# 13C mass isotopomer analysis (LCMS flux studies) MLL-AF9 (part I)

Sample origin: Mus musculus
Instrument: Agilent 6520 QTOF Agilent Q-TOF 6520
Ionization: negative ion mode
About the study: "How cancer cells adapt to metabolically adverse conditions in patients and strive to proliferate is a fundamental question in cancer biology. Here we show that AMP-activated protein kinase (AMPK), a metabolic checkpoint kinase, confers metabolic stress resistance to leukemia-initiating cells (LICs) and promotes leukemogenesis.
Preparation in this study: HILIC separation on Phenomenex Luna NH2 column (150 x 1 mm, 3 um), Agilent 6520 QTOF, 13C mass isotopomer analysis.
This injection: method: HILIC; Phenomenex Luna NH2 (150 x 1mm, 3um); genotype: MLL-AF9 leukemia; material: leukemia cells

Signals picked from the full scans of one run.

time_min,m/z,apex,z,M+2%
26.28,286.910,3.9e3,1,46
26.28,233.923,3.0e3,-,-
26.28,310.898,1.5e3,-,-
26.30,155.945,2.2e3,-,-
26.32,234.921,3.0e3,-,-
26.32,466.138,1.3e3,-,-
26.33,210.930,4.6e3,-,-
26.33,437.107,1.3e3,-,-
26.37,331.102,1.4e3,-,-
26.37,489.266,1.4e3,-,-
26.37,545.284,1.3e3,-,-
26.38,527.274,1.8e3,-,-
26.38,634.263,1.3e3,-,-
26.40,515.278,1.9e3,-,-
26.40,310.901,1.4e3,-,-
26.42,173.956,3.5e3,-,-
26.42,292.890,2.9e3,-,-
26.42,543.279,1.5e3,-,-
26.42,735.356,1.3e3,-,-
26.43,680.318,2.8e3,-,-
26.43,650.292,1.7e3,-,-
26.43,622.278,1.3e3,-,-
26.43,623.277,1.3e3,1,-
26.45,678.309,2.6e3,-,-
26.45,676.324,1.4e3,-,-
26.45,649.316,1.3e3,-,-
26.47,174.956,2.6e3,-,-
26.47,472.245,1.9e3,-,-
26.47,708.348,1.8e3,-,-
26.47,710.329,1.5e3,-,-
26.47,696.321,1.4e3,-,-
26.47,717.351,1.4e3,-,-
26.47,724.349,1.4e3,-,-
26.47,621.294,1.3e3,-,-
26.47,219.847,1.3e3,-,-
26.47,500.260,1.2e3,-,-
26.48,268.153,2.8e3,-,-
26.48,162.837,2.6e3,-,-
26.48,739.347,2.1e3,1,-
26.48,693.338,2.0e3,-,-
26.48,703.334,1.9e3,-,-
26.48,725.350,1.8e3,-,-
26.48,737.354,1.7e3,-,-
26.48,736.354,1.6e3,-,-
26.48,874.400,1.3e3,-,-
26.48,871.428,1.3e3,-,-
26.48,534.213,1.3e3,-,-
26.48,726.334,1.2e3,-,-
26.48,876.388,1.2e3,-,-
26.50,705.344,2.9e3,1,106
26.50,662.321,2.4e3,-,-
26.50,709.349,2.3e3,-,-
26.50,721.348,2.0e3,1,-
26.50,855.427,2.0e3,1,-
26.50,692.334,1.7e3,-,-
26.50,682.318,1.7e3,-,-
26.50,719.348,1.6e3,-,-
26.50,694.327,1.5e3,-,-
26.52,723.354,2.2e3,-,-
26.52,738.348,1.8e3,-,-
26.52,769.366,1.8e3,1,75
26.52,838.410,1.5e3,-,-
26.52,794.381,1.4e3,1,79
26.52,841.400,1.4e3,-,-
26.52,853.418,1.3e3,-,-
26.52,444.232,1.2e3,-,-
26.53,160.841,2.5e3,-,-
26.53,648.303,1.6e3,-,-
26.53,548.124,1.5e3,-,-
26.53,683.329,1.5e3,-,-
26.53,812.397,1.4e3,1,65
26.53,783.384,1.4e3,-,-
26.53,550.126,1.3e3,-,-
26.53,445.226,1.3e3,-,-
26.55,699.343,1.9e3,-,-
26.55,710.340,1.8e3,-,-
26.55,695.333,1.8e3,-,-
26.55,781.388,1.5e3,-,-
26.55,329.148,1.5e3,-,-
26.55,811.411,1.5e3,-,-
26.55,460.226,1.4e3,-,-
26.55,891.404,1.4e3,1,80
26.57,293.175,5.1e3,-,-
26.57,171.137,1.9e3,-,-
26.57,754.365,1.6e3,-,-
26.57,713.337,1.6e3,1,-
26.57,698.339,1.4e3,-,-
26.57,856.411,1.4e3,-,-
26.57,840.412,1.3e3,-,-
26.58,472.249,2.3e3,-,-
26.58,711.337,1.7e3,-,-
26.58,756.369,1.3e3,-,-
26.60,661.369,2.7e3,-,-
26.60,741.354,1.6e3,1,-
26.60,740.359,1.3e3,-,-
26.62,664.328,2.8e3,-,-
26.62,197.807,2.8e3,-,-
26.62,837.424,2.8e3,1,70
26.62,272.102,1.8e3,-,-
26.62,875.401,1.7e3,-,-
